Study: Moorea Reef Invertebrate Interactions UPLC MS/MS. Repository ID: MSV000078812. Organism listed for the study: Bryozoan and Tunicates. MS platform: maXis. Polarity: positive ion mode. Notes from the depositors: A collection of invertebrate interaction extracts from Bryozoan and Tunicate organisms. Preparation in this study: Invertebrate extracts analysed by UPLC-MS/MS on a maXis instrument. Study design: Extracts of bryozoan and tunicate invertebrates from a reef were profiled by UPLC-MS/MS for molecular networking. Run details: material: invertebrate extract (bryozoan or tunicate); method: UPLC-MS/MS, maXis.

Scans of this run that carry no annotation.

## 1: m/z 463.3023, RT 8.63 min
<pre>
93.071:2688
104.107:1008
108.008:3865
113.056:4370
251.280:2856
252.182:1428
252.289:1848
253.102:3362
257.950:3445
262.149:3445
262.919:3613
267.268:2354
284.159:4622
295.201:3110
300.915:2185
307.088:2269
337.085:2185
342.191:2269
343.196:3025
345.204:2688
346.965:3696
351.175:3445
359.299:2522
360.302:3362
365.090:1344
365.322:2942
368.946:3193
393.289:3362
414.897:2185
419.170:2437
419.211:1093
421.164:3445
435.713:1512
444.228:1765
461.389:2101
463.300:10000
</pre>

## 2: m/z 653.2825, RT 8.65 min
<pre>
99.032:2581
140.067:1936
147.124:2996
151.146:2305
161.095:2258
194.884:1981
204.115:1981
226.947:2534
273.032:1936
310.236:1843
329.093:3318
330.129:2443
351.175:2396
365.212:1936
367.332:2534
371.158:2212
378.308:2396
381.327:2581
409.065:6821
409.125:2443
410.072:2028
465.178:2074
466.122:2166
473.715:2074
485.081:1890
510.511:1936
541.161:4377
590.438:1843
597.217:10000
598.216:6914
598.693:2028
599.218:2489
616.622:2166
650.386:2258
651.345:2120
653.282:5254
</pre>

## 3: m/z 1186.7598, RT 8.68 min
<pre>
423.826:1958
487.212:2798
512.513:3567
533.113:1748
533.334:2727
534.485:10000
535.492:5732
536.488:4265
536.890:1538
538.154:2168
549.352:2727
550.455:2378
578.518:1818
579.509:2656
603.403:3357
604.875:2168
606.500:1888
607.398:2798
607.431:2168
608.404:1818
608.456:2098
618.362:1748
635.383:5596
662.401:1888
667.530:1818
677.380:2798
679.371:2448
710.530:2448
770.614:1678
781.613:2378
816.696:2448
830.659:2517
851.516:2238
898.676:2727
1080.841:2028
1135.394:2448
</pre>

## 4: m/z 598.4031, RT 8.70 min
<pre>
115.961:6812
158.964:8115
177.135:5942
182.106:7969
184.098:6665
187.092:8262
189.135:10000
192.184:8843
203.136:7246
217.158:5508
223.149:8262
228.231:5942
256.263:5796
261.168:6665
263.126:6665
267.210:5508
270.291:7969
272.257:5942
278.156:10000
284.307:6665
287.158:7393
300.191:6089
300.287:6089
301.285:6812
342.291:5508
365.216:5508
419.276:6089
457.816:5942
463.202:8262
478.363:5942
524.811:6377
534.489:7393
535.486:5796
536.416:6523
538.507:7534
538.555:6665
</pre>

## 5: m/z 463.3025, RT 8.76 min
<pre>
125.002:2686
135.114:2686
141.053:2686
142.056:2349
151.075:2147
153.074:4094
157.042:3960
165.055:2617
165.083:2214
169.084:2349
173.095:3892
185.079:2214
196.947:2483
210.957:2214
211.061:2686
233.183:3623
256.987:3489
273.094:2080
277.308:4363
282.028:2886
308.152:3020
309.172:2214
310.198:3623
325.139:2954
329.240:6309
337.199:4094
351.180:6646
353.201:3960
359.243:2751
360.250:2820
401.170:2551
420.345:2214
423.241:2349
435.223:2954
461.351:2416
463.306:10000
</pre>

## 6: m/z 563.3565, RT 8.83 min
<pre>
109.099:1371
119.088:1451
121.062:1425
122.025:1210
142.928:1263
146.074:1156
175.153:1237
179.068:3198
193.098:1237
197.023:1559
197.079:9272
198.085:1183
199.089:1398
200.089:1478
226.951:1559
236.120:2178
239.095:1237
240.095:1210
254.147:1827
279.089:1398
313.278:1317
329.215:1398
375.285:1317
388.241:3494
409.220:1532
448.261:1854
452.224:2070
497.194:1183
500.368:2097
501.216:1237
502.373:1532
503.340:1532
504.336:1613
560.393:5352
561.396:4329
563.357:10000
</pre>

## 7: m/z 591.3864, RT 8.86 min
<pre>
123.115:747
149.089:768
219.106:892
231.171:913
233.116:1038
251.781:1058
252.868:913
256.891:789
298.223:1079
329.244:809
350.170:830
358.715:851
378.889:809
384.016:934
390.164:830
406.223:789
417.223:975
417.276:892
418.227:996
436.756:1017
461.243:996
465.350:851
477.237:747
479.251:2449
479.316:851
480.044:809
480.266:934
504.892:892
532.200:830
536.315:1598
554.879:1100
564.383:872
588.409:1058
589.291:1162
589.417:913
591.386:10000
</pre>

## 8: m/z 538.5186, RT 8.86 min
<pre>
134.104:1298
162.125:1541
163.139:1298
166.051:1405
192.126:1298
196.211:1378
200.203:3108
200.230:1378
208.133:1162
209.136:1405
210.083:1243
216.748:1351
218.118:1405
227.217:1189
236.126:2406
237.122:1594
240.095:1541
248.134:1567
256.262:6836
257.260:2297
274.264:1432
299.048:1378
302.297:1271
309.278:4163
310.219:1216
310.286:1298
333.215:1541
339.394:1487
375.254:1189
389.292:1460
392.316:1514
411.240:1351
459.358:1298
497.367:1189
502.249:1189
538.518:10000
</pre>

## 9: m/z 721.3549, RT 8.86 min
<pre>
90.882:497
91.047:476
105.067:497
120.090:550
143.092:476
163.148:487
177.163:571
184.072:10000
185.080:741
197.146:476
241.194:677
243.214:508
255.210:1492
258.236:497
263.126:518
268.261:656
272.249:571
320.127:497
340.281:518
360.934:550
388.280:508
408.257:540
413.309:582
414.327:476
464.188:518
526.450:593
535.510:698
544.470:931
545.469:582
558.505:667
581.479:508
688.490:582
718.475:529
718.578:825
719.577:529
721.357:7451
</pre>

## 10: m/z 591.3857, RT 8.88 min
<pre>
104.107:1517
121.062:1985
123.044:1713
155.106:1674
165.165:1868
177.146:1674
221.142:1790
224.151:1790
240.036:1556
246.222:1323
283.121:1517
285.300:2179
291.121:1674
299.261:1362
311.179:1556
312.148:1517
320.878:1595
338.331:1439
343.193:1439
358.172:1439
367.142:1595
379.310:1478
394.256:1713
430.320:1674
476.268:1323
479.258:3035
481.273:1362
482.797:1907
488.846:1635
511.432:1323
512.260:1674
533.480:1478
559.032:1439
588.434:1401
589.370:1439
591.383:10000
</pre>

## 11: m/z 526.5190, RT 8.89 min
<pre>
121.112:1362
123.117:951
131.083:1080
164.914:1003
222.902:1285
227.022:1080
242.253:1028
243.254:1080
244.251:1516
245.256:1003
251.248:1260
256.263:5347
257.152:1569
257.269:2313
270.280:2776
283.264:3882
284.262:1927
284.296:951
297.277:7661
298.284:3701
311.292:1157
313.249:1234
342.254:1105
345.307:1131
372.339:2443
387.257:1337
413.312:1054
415.132:951
420.821:1337
453.485:1490
480.335:1131
482.378:2185
496.510:1003
501.215:977
523.203:1054
526.516:10000
</pre>

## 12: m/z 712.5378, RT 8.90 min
<pre>
103.034:859
119.085:1367
133.076:826
145.054:779
160.105:906
184.072:10000
215.178:1288
231.207:1351
232.212:826
243.209:3862
244.215:906
248.240:763
260.234:3435
260.269:875
261.242:1797
262.249:906
272.259:1160
278.242:1224
312.257:811
319.294:779
325.275:811
336.283:2067
339.281:2130
368.315:3467
434.401:826
502.496:906
514.460:2607
515.463:1033
516.478:1081
517.481:1033
532.470:2067
580.404:1256
646.414:826
655.475:875
694.515:891
696.543:1002
</pre>

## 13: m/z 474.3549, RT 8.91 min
<pre>
89.018:1131
125.057:2031
126.067:1182
133.136:1234
134.996:1131
141.020:1028
153.054:10000
154.057:1080
155.012:1516
171.003:1234
171.063:6938
172.117:2827
181.056:1003
191.110:1620
205.190:1157
225.033:1028
232.090:1234
247.132:1131
275.175:1208
298.676:1439
301.144:1569
302.885:1028
305.172:4319
312.074:1028
321.174:1028
331.666:1182
362.228:1876
362.272:1003
365.192:5371
366.189:1131
417.298:1774
426.232:1157
428.345:1311
470.784:1311
472.252:1054
474.353:3728
</pre>

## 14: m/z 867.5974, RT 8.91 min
<pre>
184.072:531
204.994:260
262.255:236
346.957:331
380.147:254
408.332:254
413.257:407
447.528:331
473.948:254
474.357:1458
474.407:342
475.270:236
475.358:490
475.416:301
476.350:472
477.317:10000
477.766:230
478.321:3401
478.391:573
478.575:313
479.321:1151
482.342:236
498.191:283
593.181:260
619.841:248
706.764:254
730.485:236
734.509:419
782.775:248
796.570:301
800.548:331
802.565:266
802.801:272
808.548:242
865.367:319
865.618:431
</pre>

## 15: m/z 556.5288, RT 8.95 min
<pre>
102.099:615
149.094:626
181.139:673
182.160:684
189.094:557
197.087:569
202.173:719
208.133:569
213.242:545
228.235:847
229.252:580
232.115:638
236.128:800
252.128:603
252.157:580
254.137:1299
254.169:569
256.261:2505
256.303:800
257.264:1484
272.263:511
283.262:870
300.290:1010
311.288:511
334.121:673
348.894:626
387.234:534
391.275:1404
397.306:592
408.408:511
448.263:1021
469.331:545
498.338:569
500.374:1160
544.451:557
556.528:10000
</pre>

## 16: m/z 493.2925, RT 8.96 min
<pre>
101.059:3416
177.095:4797
198.219:2195
212.244:4309
220.933:4634
226.941:2357
227.058:2764
241.001:3252
256.271:3984
258.283:4146
277.145:3821
295.191:2847
297.275:3660
301.146:2764
302.082:3984
310.905:1708
313.137:3660
319.194:2603
324.862:2114
353.120:2439
357.145:2032
360.193:2847
362.844:2195
375.134:2603
380.201:3577
381.230:4146
395.248:2032
395.291:1870
422.291:4065
449.348:1870
464.477:10000
465.475:2439
465.525:2357
488.886:2195
489.141:2439
491.330:2764
</pre>

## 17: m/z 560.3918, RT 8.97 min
<pre>
120.081:1004
173.011:945
226.954:925
234.146:964
236.126:1456
237.125:1575
239.044:906
240.925:1083
252.129:964
254.134:1812
256.145:1063
256.257:906
276.114:1102
288.916:1516
303.154:964
305.174:2224
359.235:984
372.235:1043
381.824:1083
386.213:964
388.247:2224
396.284:1004
409.221:1083
447.270:1004
448.262:4192
478.371:984
500.369:3110
501.371:2067
503.331:2008
535.265:1752
536.280:1299
557.529:1398
557.829:945
558.372:2698
558.539:1161
560.388:10000
</pre>

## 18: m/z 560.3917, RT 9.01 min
<pre>
133.087:1002
164.113:790
216.915:848
220.935:848
236.123:1638
252.122:828
254.138:1580
256.270:1483
273.916:867
291.213:925
303.148:828
308.914:1060
318.190:848
318.307:790
337.147:828
386.220:906
388.246:2235
391.197:809
391.292:809
428.325:963
448.266:1908
449.261:1156
462.334:867
487.399:1021
498.358:809
500.369:3140
502.365:1272
503.238:2081
504.258:1292
557.529:1946
558.384:1465
558.436:1098
558.515:1542
558.529:1156
558.576:867
560.395:10000
</pre>

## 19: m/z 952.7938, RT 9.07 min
<pre>
227.101:683
333.211:654
335.185:1437
336.181:569
338.341:1578
342.001:683
361.974:839
375.848:668
407.168:626
413.268:3157
414.271:626
415.207:598
486.343:697
487.358:981
561.958:612
562.516:10000
562.606:612
563.435:754
563.520:5435
564.529:768
565.017:683
565.250:896
565.334:583
602.447:768
621.309:7271
622.308:911
643.302:911
644.298:1138
683.994:640
730.358:726
750.551:626
812.656:726
814.575:598
815.323:598
815.598:882
819.617:583
</pre>

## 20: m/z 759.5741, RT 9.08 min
<pre>
45.916:255
75.928:282
85.066:244
124.998:234
136.112:414
137.108:287
141.164:255
155.175:717
162.137:260
168.075:462
184.073:5020
207.995:282
208.808:244
211.099:303
264.735:372
291.010:308
307.113:234
307.249:282
366.308:319
377.021:334
379.195:260
391.281:10000
391.376:266
392.284:3271
393.296:340
407.148:250
447.353:271
463.328:271
577.552:621
578.557:420
731.601:271
756.558:255
756.597:239
757.502:446
757.584:308
759.566:590
</pre>

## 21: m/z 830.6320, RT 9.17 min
<pre>
76.935:1218
126.056:1104
184.071:5586
185.076:1494
196.080:942
208.110:1011
244.982:1011
271.991:1080
344.853:1080
354.905:1011
491.335:1333
506.274:897
518.406:920
533.206:920
534.469:966
548.386:966
562.511:1288
563.404:942
621.592:1104
627.536:966
635.318:1035
701.496:920
748.521:1011
759.559:2184
760.554:1517
763.954:966
764.564:3013
766.577:4185
767.579:1471
769.511:1379
770.554:1609
781.608:1379
782.520:966
816.572:966
828.585:1265
830.630:10000
</pre>

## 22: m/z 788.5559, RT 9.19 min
<pre>
53.914:288
97.100:336
98.098:294
104.107:318
115.089:288
124.999:396
127.146:366
127.964:294
145.860:246
146.985:324
168.074:240
179.115:282
181.077:312
183.958:264
184.073:10000
185.074:534
186.090:288
226.949:264
277.195:252
298.708:246
462.338:240
526.297:264
566.928:384
577.572:234
580.774:252
623.542:288
626.794:264
631.504:258
631.586:384
728.601:264
729.485:1141
730.481:696
784.597:270
785.605:306
786.580:246
788.560:1387
</pre>

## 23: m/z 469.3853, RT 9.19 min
<pre>
123.079:939
129.990:1583
154.203:323
172.118:1349
209.078:968
212.262:1232
230.941:528
242.951:762
243.065:1290
305.094:1290
331.272:909
338.240:1027
349.887:410
369.849:1320
373.311:821
373.753:704
416.390:939
423.867:587
427.272:762
440.330:1320
442.143:1407
452.808:1261
461.787:352
469.387:10000
</pre>

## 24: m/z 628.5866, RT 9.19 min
<pre>
99.053:1736
115.086:1515
189.138:1929
203.161:937
225.120:1047
226.947:1102
230.165:1102
266.099:909
284.298:1047
287.175:1074
288.918:1019
300.293:2122
301.291:1185
315.220:1185
322.162:1295
328.312:1791
330.302:1322
344.323:1019
345.315:1350
361.202:1130
362.337:1130
370.308:909
374.191:964
375.208:1130
454.791:909
460.412:964
543.311:1157
551.479:1405
561.377:2067
562.512:1047
566.542:1157
581.862:1350
582.635:1405
625.595:1102
626.590:1019
628.586:10000
</pre>

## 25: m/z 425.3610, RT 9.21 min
<pre>
124.993:1453
127.027:957
150.131:1188
184.079:1848
184.133:1980
199.959:924
220.938:693
240.921:1320
251.097:1287
258.264:1486
280.113:792
311.148:1782
311.306:1519
325.325:891
361.198:1221
392.446:1089
420.145:726
420.357:825
425.359:10000
</pre>

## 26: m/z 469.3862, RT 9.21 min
<pre>
52.911:840
77.027:818
97.976:730
116.004:885
116.058:775
172.129:952
173.111:708
191.110:1106
195.145:663
283.258:863
298.103:775
317.258:1062
336.377:266
341.202:730
342.972:818
359.770:907
367.190:1017
372.228:797
411.252:509
414.258:952
416.147:818
425.666:952
428.424:797
429.091:863
440.471:266
458.932:575
462.505:464
467.231:1062
469.385:10000
</pre>

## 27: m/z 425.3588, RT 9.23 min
<pre>
104.107:1361
107.089:1213
137.096:1361
146.979:1272
165.083:1006
184.068:1332
195.043:1065
202.069:1065
220.933:1332
240.227:917
240.918:1420
263.116:1154
308.900:592
311.127:325
321.231:977
330.017:1006
333.160:1420
368.240:1450
377.276:1243
382.268:1006
423.211:1006
425.355:10000
</pre>

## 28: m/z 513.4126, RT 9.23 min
<pre>
101.866:1074
106.947:800
116.882:716
117.054:2084
157.990:905
158.964:737
165.063:695
177.125:1263
183.238:969
189.204:947
226.259:1284
230.240:821
233.110:652
242.913:821
242.941:969
256.264:2316
257.264:1558
273.295:716
283.264:1915
284.265:1685
292.998:1095
297.163:989
300.077:779
334.185:716
334.829:779
381.141:905
409.241:842
478.485:1368
478.513:1642
479.498:737
510.538:842
511.289:737
511.329:821
511.442:842
511.559:927
513.411:10000
</pre>

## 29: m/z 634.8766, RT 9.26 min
<pre>
72.980:1412
109.101:1271
122.099:1215
139.059:1045
158.962:2401
195.095:876
203.144:904
226.951:10000
227.181:989
230.932:1271
255.087:847
283.271:1243
285.173:1299
287.141:904
294.952:876
297.297:932
312.170:961
315.273:1130
318.236:904
353.206:961
356.890:932
362.923:904
366.117:1299
407.268:1017
452.855:1045
474.161:989
511.339:1497
524.419:847
570.875:1187
621.135:876
631.249:932
631.598:904
632.393:904
632.601:1158
632.924:1017
633.369:989
</pre>

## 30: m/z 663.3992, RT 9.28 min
<pre>
175.105:3142
204.078:2644
212.196:4285
213.074:2715
224.101:3000
226.947:4143
227.952:3142
277.149:3000
279.265:3428
287.185:2930
291.274:3357
308.176:3501
309.277:3286
362.844:2571
364.251:3000
385.175:3572
389.331:4072
398.875:3928
441.800:3142
449.290:2786
463.297:2571
506.761:3357
519.752:2715
563.538:2644
573.502:2786
592.388:2930
600.441:2786
603.375:5000
644.479:2786
655.300:3142
659.441:3286
660.475:2856
661.430:2644
661.448:2930
661.609:2644
663.400:10000
</pre>

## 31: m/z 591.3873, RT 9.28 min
<pre>
123.013:768
123.040:685
165.165:726
184.071:913
189.168:789
193.048:1266
211.059:1494
213.068:851
221.116:1038
229.074:851
267.113:872
269.132:892
289.150:768
307.119:664
311.169:747
367.150:851
385.186:809
405.196:747
417.357:913
479.260:1909
480.276:892
480.523:913
481.278:1183
482.277:913
488.425:685
511.082:1245
533.265:913
533.368:913
571.379:955
573.549:872
588.420:934
588.471:726
589.399:1473
589.459:747
591.388:10000
</pre>

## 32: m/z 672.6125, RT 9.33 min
<pre>
124.066:1843
163.144:2074
184.071:3872
251.091:5024
277.119:1843
279.088:2212
279.275:2074
283.265:1890
286.006:4978
294.129:1705
299.275:2074
300.293:2028
312.187:1705
313.162:1981
330.244:1981
331.225:2074
337.202:2443
345.241:1752
345.312:2489
350.196:1797
367.996:1890
391.288:1752
392.205:1890
398.239:1797
431.311:1936
451.265:1797
521.804:2212
533.339:2673
553.460:2074
563.340:1752
583.519:2074
609.369:2120
613.486:1797
628.523:2305
670.478:1705
672.622:10000
</pre>

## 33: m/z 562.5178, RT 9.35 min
<pre>
95.117:1274
102.087:1195
158.962:3625
174.992:1793
178.924:1793
179.190:1315
188.087:1155
203.091:1274
203.145:2191
218.918:1554
220.940:1554
226.949:8086
256.261:10000
257.265:3228
259.128:1475
260.047:1394
277.218:1475
278.180:1633
280.260:1952
284.297:3945
285.321:1475
310.310:1952
361.270:1274
362.322:1355
381.052:1315
446.348:1514
471.359:1434
496.334:1593
500.361:1434
503.396:1195
516.334:1913
555.005:1873
559.345:2072
560.129:1593
560.403:1674
562.520:6533
</pre>

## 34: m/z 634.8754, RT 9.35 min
<pre>
63.060:806
112.085:1254
158.964:3762
170.091:1313
202.994:1015
226.950:10000
227.966:1671
253.061:1553
257.099:717
352.313:1403
362.924:1791
378.351:836
383.315:1284
430.902:1433
437.180:985
471.411:1045
476.434:1045
501.421:895
501.452:1373
501.492:1075
507.492:717
521.313:925
538.860:985
555.259:1671
587.446:1522
593.483:717
600.510:1254
603.096:1134
631.443:1134
631.594:776
632.424:925
632.569:895
633.362:1134
</pre>

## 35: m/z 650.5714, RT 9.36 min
<pre>
115.085:1991
116.068:2122
116.090:1688
134.999:1646
151.110:1602
158.972:1818
171.097:1646
213.106:2078
222.155:2380
226.953:1732
237.225:1688
242.920:1775
263.194:1646
274.167:1732
278.243:2035
286.185:1688
325.128:1515
330.891:2122
344.329:2295
361.198:1559
362.882:1559
387.325:1515
472.400:1904
550.778:1991
556.351:1515
587.390:3896
591.420:2035
591.505:1688
611.295:1948
647.401:3853
647.501:1732
647.543:2944
647.660:1559
648.410:4417
648.554:3333
650.568:10000
</pre>

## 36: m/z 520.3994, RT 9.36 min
<pre>
91.053:1741
110.094:2366
111.858:1608
140.954:1428
147.110:1875
159.861:1786
169.881:1652
184.071:1697
191.103:3572
192.112:1875
195.098:1920
207.138:1384
219.097:2277
232.133:2053
249.916:1920
250.140:10000
251.128:1786
251.153:1473
252.960:1428
271.896:1920
278.138:3035
296.147:2722
335.178:1697
363.272:1562
385.179:1920
407.232:1964
408.271:3438
409.213:1562
409.286:1741
432.849:1562
446.276:1384
492.504:1473
497.584:1473
518.387:1920
518.442:1875
520.402:5269
</pre>

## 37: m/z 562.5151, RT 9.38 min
<pre>
133.062:2217
158.961:3892
207.118:1628
219.972:1493
222.900:1901
226.952:10000
255.141:2036
255.224:1222
256.260:7559
257.264:3711
257.285:2081
268.265:1720
282.282:1946
284.294:1628
307.112:2262
309.274:1403
310.226:1222
310.874:1222
348.301:1810
372.888:2217
447.281:1765
451.231:1448
458.442:1538
473.876:1448
477.354:1493
490.846:1855
495.351:1720
501.421:2036
535.274:1357
542.440:1810
544.253:1946
554.579:1131
554.767:1720
559.442:1448
560.360:1177
562.512:6606
</pre>

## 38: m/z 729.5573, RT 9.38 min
<pre>
121.106:751
128.838:785
136.106:699
146.981:1553
165.216:717
182.139:768
183.979:990
184.073:10000
185.075:1741
185.133:665
205.191:751
226.950:1433
245.899:734
305.209:853
313.155:682
364.263:734
393.293:905
425.901:734
444.169:699
453.338:905
456.835:836
524.779:785
585.511:682
631.509:717
647.427:887
663.472:802
667.454:682
669.474:1092
670.480:699
670.500:853
675.447:785
683.492:990
695.485:751
696.450:973
727.514:1143
727.530:990
</pre>

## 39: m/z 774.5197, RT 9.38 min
<pre>
123.049:798
123.110:638
139.146:696
168.078:740
184.073:10000
185.070:1118
195.007:813
199.150:798
226.950:987
228.962:886
256.261:755
265.198:595
271.152:624
335.259:726
343.024:638
362.936:1538
393.293:668
401.258:638
416.179:711
430.909:1161
466.724:682
563.547:798
576.521:653
617.530:653
656.370:595
667.192:668
711.469:580
716.470:871
727.490:609
771.549:740
771.596:1103
772.492:1989
772.592:1306
772.638:842
774.510:3076
</pre>

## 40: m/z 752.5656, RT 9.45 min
<pre>
104.106:746
124.998:911
128.955:791
135.117:701
145.102:687
156.098:731
157.126:731
177.161:851
184.071:10000
185.073:851
195.974:717
219.173:687
226.950:1075
255.208:1299
273.220:1805
274.227:1105
282.273:806
300.291:1134
309.235:776
361.269:687
372.139:731
377.264:1508
392.288:821
398.275:865
404.355:717
527.301:731
547.579:717
554.499:1060
564.545:1656
568.457:731
570.526:1000
572.504:1702
605.389:761
694.477:1030
695.468:806
750.451:776
</pre>
